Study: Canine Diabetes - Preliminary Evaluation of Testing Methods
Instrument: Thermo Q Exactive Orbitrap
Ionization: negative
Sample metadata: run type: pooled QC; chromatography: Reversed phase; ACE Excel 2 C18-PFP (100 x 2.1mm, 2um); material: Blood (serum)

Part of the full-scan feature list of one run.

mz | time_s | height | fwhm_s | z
597.0825 | 39 | 3.7e5 | 2 | 1
199.0370 | 39 | 2.5e5 | 3 | -
408.0933 | 40 | 6.9e5 | 2 | -
513.1214 | 40 | 3.0e5 | 2 | 1
250.0364 | 40 | 1.1e6 | 4 | -
251.0373 | 40 | 3.3e6 | 4 | 1
199.0236 | 40 | 1.4e6 | 4 | -
303.0507 | 40 | 3.9e5 | 4 | -
198.0227 | 40 | 3.5e5 | 4 | -
243.0134 | 41 | 4.4e5 | 4 | -
146.0091 | 41 | 3.1e5 | 5 | -
141.0018 | 41 | 2.0e6 | 5 | -
147.0099 | 41 | 1.9e6 | 4 | -
287.0033 | 41 | 6.1e5 | 4 | -
383.0070 | 41 | 4.1e5 | 4 | -
376.9984 | 41 | 3.5e5 | 4 | 1
193.0153 | 41 | 2.9e5 | 4 | -
237.0053 | 41 | 2.8e5 | 5 | -
280.9950 | 41 | 1.4e6 | 2 | 1
190.9998 | 41 | 7.5e5 | 5 | 1
172.0265 | 41 | 3.0e5 | 2 | -
86.9827 | 41 | 2.9e5 | 6 | -
220.0914 | 41 | 2.9e5 | 2 | -
206.0758 | 41 | 2.6e5 | 2 | -
231.0991 | 41 | 7.4e6 | 2 | 1
184.9915 | 41 | 6.4e6 | 3 | 1
94.9958 | 41 | 1.1e6 | 2 | -
156.0490 | 41 | 7.3e5 | 2 | 1
230.0929 | 41 | 6.3e5 | 2 | -
183.9906 | 41 | 5.1e5 | 3 | -
245.0247 | 41 | 3.2e5 | 2 | -
154.0622 | 41 | 9.8e5 | 2 | 1
120.0125 | 41 | 7.2e5 | 2 | -
168.0778 | 41 | 5.1e5 | 2 | 1
227.0683 | 41 | 4.5e5 | 2 | -
97.0044 | 41 | 4.4e5 | 2 | -
212.9867 | 41 | 4.0e5 | 2 | -
225.1175 | 41 | 3.6e5 | 2 | -
104.0351 | 42 | 1.1e6 | 1 | 1
221.0602 | 42 | 9.2e5 | 2 | 1
239.0168 | 42 | 7.0e5 | 2 | 1
176.0209 | 42 | 5.0e5 | 1 | -
72.9925 | 42 | 4.9e5 | 4 | -
172.9579 | 42 | 2.8e5 | 2 | -
220.9395 | 42 | 2.4e6 | 3 | 1
173.1043 | 42 | 1.1e6 | 2 | 1
298.9168 | 42 | 7.0e5 | 2 | 1
220.0110 | 42 | 5.3e5 | 1 | -
228.0342 | 42 | 3.1e5 | 1 | -
138.0384 | 42 | 3.0e5 | 1 | -
124.0074 | 42 | 7.7e6 | 2 | 1
221.0704 | 42 | 3.0e6 | 3 | 1
174.9560 | 42 | 8.6e5 | 2 | 1
208.9343 | 42 | 2.8e5 | 1 | -
220.0642 | 42 | 2.7e5 | 3 | -
310.9812 | 42 | 2.8e5 | 1 | 1
235.9847 | 42 | 2.8e5 | 2 | -
132.0303 | 42 | 5.6e6 | 2 | 1
255.8221 | 42 | 3.5e5 | 1 | -
257.8191 | 42 | 3.3e5 | 1 | -
130.9729 | 42 | 3.2e5 | 2 | -
87.0083 | 42 | 3.0e5 | 5 | -
96.9693 | 42 | 2.7e5 | 1 | -
191.0198 | 43 | 2.1e7 | 1 | 1
197.0398 | 43 | 1.6e6 | 1 | -
310.9657 | 43 | 1.5e6 | 1 | 1
111.0087 | 43 | 6.4e5 | 1 | 1
214.9778 | 43 | 2.9e5 | 2 | 1
304.9730 | 43 | 3.6e6 | 1 | 1
232.9882 | 43 | 3.0e6 | 2 | 1
225.0993 | 43 | 2.2e6 | 3 | 1
202.9413 | 43 | 6.2e5 | 2 | 1
326.9550 | 43 | 6.0e5 | 1 | 1
260.9831 | 43 | 5.5e5 | 3 | 1
348.0150 | 43 | 5.1e5 | 1 | 1
339.9922 | 43 | 5.1e5 | 1 | 1
315.0947 | 43 | 3.2e5 | 2 | 1
346.9422 | 43 | 3.1e5 | 1 | 1
250.9543 | 43 | 6.5e6 | 2 | 1
118.0510 | 43 | 5.6e5 | 3 | -
256.9744 | 43 | 4.5e5 | 2 | -
286.9309 | 43 | 4.1e5 | 2 | 1
294.9932 | 43 | 2.6e5 | 1 | -
217.0160 | 44 | 6.2e5 | 1 | 1
215.0327 | 44 | 4.9e5 | 3 | 1
197.8079 | 44 | 2.1e7 | 3 | 1
80.9744 | 44 | 6.6e6 | 3 | 1
201.8019 | 44 | 2.3e6 | 3 | 1
193.8156 | 44 | 1.0e6 | 4 | -
195.8110 | 44 | 1.6e7 | 4 | 1
160.8421 | 45 | 3.9e6 | 4 | 1
164.8360 | 45 | 1.2e6 | 4 | 1
140.9939 | 45 | 3.8e5 | 2 | 1
202.9982 | 45 | 4.4e6 | 2 | -
202.0018 | 45 | 3.2e6 | 2 | -
239.1148 | 45 | 2.4e6 | 2 | 1
154.8985 | 45 | 1.0e6 | 4 | 1
201.0055 | 45 | 8.4e5 | 2 | -
246.0086 | 45 | 8.0e5 | 2 | -
247.0049 | 45 | 7.5e5 | 2 | 1
245.0123 | 45 | 3.2e5 | 2 | -
94.9247 | 45 | 6.1e5 | 4 | -
146.0459 | 45 | 4.1e6 | 2 | 1
177.0019 | 45 | 1.7e6 | 3 | 1
92.9276 | 45 | 9.1e5 | 4 | -
176.0055 | 45 | 8.6e5 | 3 | -
204.0049 | 45 | 2.7e5 | 2 | -
114.9844 | 46 | 6.2e5 | 3 | -
132.9950 | 46 | 1.9e6 | 4 | 1
146.9467 | 46 | 6.2e5 | 5 | 1
131.9987 | 46 | 4.8e5 | 3 | -
174.0883 | 46 | 3.0e6 | 2 | 1
204.9795 | 46 | 1.8e6 | 4 | 1
210.0650 | 46 | 6.9e5 | 2 | 1
203.9832 | 46 | 4.5e5 | 4 | -
131.0826 | 46 | 4.3e5 | 2 | 1
232.9746 | 47 | 8.3e5 | 3 | 1
164.9272 | 47 | 4.7e5 | 7 | 1
178.8842 | 47 | 3.2e5 | 3 | -
102.9566 | 47 | 3.1e5 | 6 | -
130.9922 | 48 | 2.8e5 | 3 | -
146.9660 | 48 | 2.8e5 | 3 | -
178.9834 | 54 | 3.7e5 | 11 | 1
160.0615 | 54 | 2.4e6 | 2 | 1
133.0810 | 54 | 1.1e6 | 2 | 1
91.0587 | 54 | 3.3e5 | 2 | 1
232.9026 | 54 | 3.3e5 | 64 | -
188.9129 | 55 | 3.0e5 | 64 | -
190.9284 | 57 | 3.9e5 | 63 | -
146.9386 | 59 | 2.8e5 | 63 | -
267.0477 | 62 | 2.7e6 | 3 | 1
357.0429 | 62 | 4.2e5 | 3 | 1
134.0281 | 62 | 3.2e5 | 3 | 1
289.0297 | 62 | 3.3e5 | 3 | 1
220.9394 | 62 | 1.5e6 | 63 | 1
133.0143 | 64 | 5.7e5 | 3 | 1
89.0237 | 73 | 2.4e6 | 2 | 1
157.0117 | 73 | 3.5e5 | 2 | 1
112.9855 | 74 | 1.2e7 | 4 | 1
100.0037 | 75 | 9.4e5 | 66 | -
88.0037 | 75 | 2.7e5 | 60 | -
174.9560 | 77 | 1.8e6 | 64 | -
146.9611 | 78 | 3.1e5 | 63 | -
148.0438 | 83 | 5.9e5 | 3 | 1
156.9753 | 89 | 7.8e5 | 64 | -
110.9699 | 92 | 1.4e6 | 65 | -
312.9425 | 92 | 2.9e5 | 65 | -
200.9652 | 98 | 2.9e6 | 65 | -
218.9458 | 101 | 5.3e5 | 64 | 1
172.9405 | 101 | 2.7e5 | 64 | -
306.9255 | 102 | 1.1e6 | 65 | -
262.9355 | 102 | 4.8e5 | 64 | -
228.9599 | 102 | 3.5e5 | 65 | -
96.9693 | 104 | 4.3e5 | 68 | -
116.9829 | 106 | 5.5e6 | 67 | -
128.0353 | 108 | 3.0e5 | 3 | 1
96.9598 | 110 | 3.6e5 | 9 | -
274.9720 | 111 | 4.5e5 | 2 | 1
408.9568 | 111 | 3.3e5 | 2 | -
302.9968 | 111 | 2.0e6 | 2 | 1
259.0069 | 111 | 5.9e5 | 2 | 1
213.0013 | 111 | 4.5e5 | 2 | -
420.9938 | 111 | 4.7e5 | 7 | 1
217.0154 | 111 | 3.9e5 | 8 | -
219.0110 | 112 | 7.2e5 | 7 | -
190.7400 | 113 | 1.0e6 | 2 | -
90.0181 | 113 | 3.9e5 | 2 | -
407.0035 | 113 | 3.8e5 | 4 | -
635.0045 | 113 | 2.8e5 | 5 | -
87.0080 | 113 | 4.7e6 | 4 | -
174.0116 | 113 | 4.4e5 | 4 | -
207.0142 | 113 | 6.2e5 | 3 | -
179.0293 | 113 | 4.8e5 | 4 | -
111.0086 | 114 | 2.1e7 | 4 | 1
130.9985 | 114 | 3.0e5 | 4 | -
191.0197 | 114 | 7.4e8 | 4 | 1
197.0394 | 114 | 6.0e7 | 4 | 1
405.0283 | 114 | 9.8e6 | 5 | 1
173.0091 | 114 | 6.3e6 | 4 | -
391.0324 | 114 | 2.8e6 | 4 | 1
613.0200 | 114 | 1.8e6 | 5 | 1
234.9840 | 114 | 8.1e5 | 6 | -
426.9630 | 114 | 4.8e5 | 5 | 1
129.0193 | 114 | 2.4e6 | 4 | 1
85.0288 | 114 | 1.7e6 | 4 | 1
116.0255 | 114 | 1.7e6 | 4 | -
196.0358 | 114 | 1.6e6 | 4 | -
411.0487 | 114 | 1.6e6 | 5 | -
619.0388 | 114 | 8.7e5 | 5 | -
390.0364 | 114 | 6.7e5 | 3 | -
147.0302 | 114 | 5.7e5 | 5 | -
397.0520 | 114 | 4.0e5 | 4 | -
90.0180 | 114 | 4.0e5 | 2 | -
154.9984 | 114 | 3.3e5 | 4 | -
628.9921 | 114 | 3.1e5 | 2 | -
436.9659 | 114 | 6.0e5 | 5 | 1
288.9874 | 114 | 4.5e5 | 3 | -
427.0103 | 114 | 3.6e5 | 7 | -
191.2954 | 115 | 1.3e6 | 4 | -
190.7488 | 115 | 6.7e5 | 2 | -
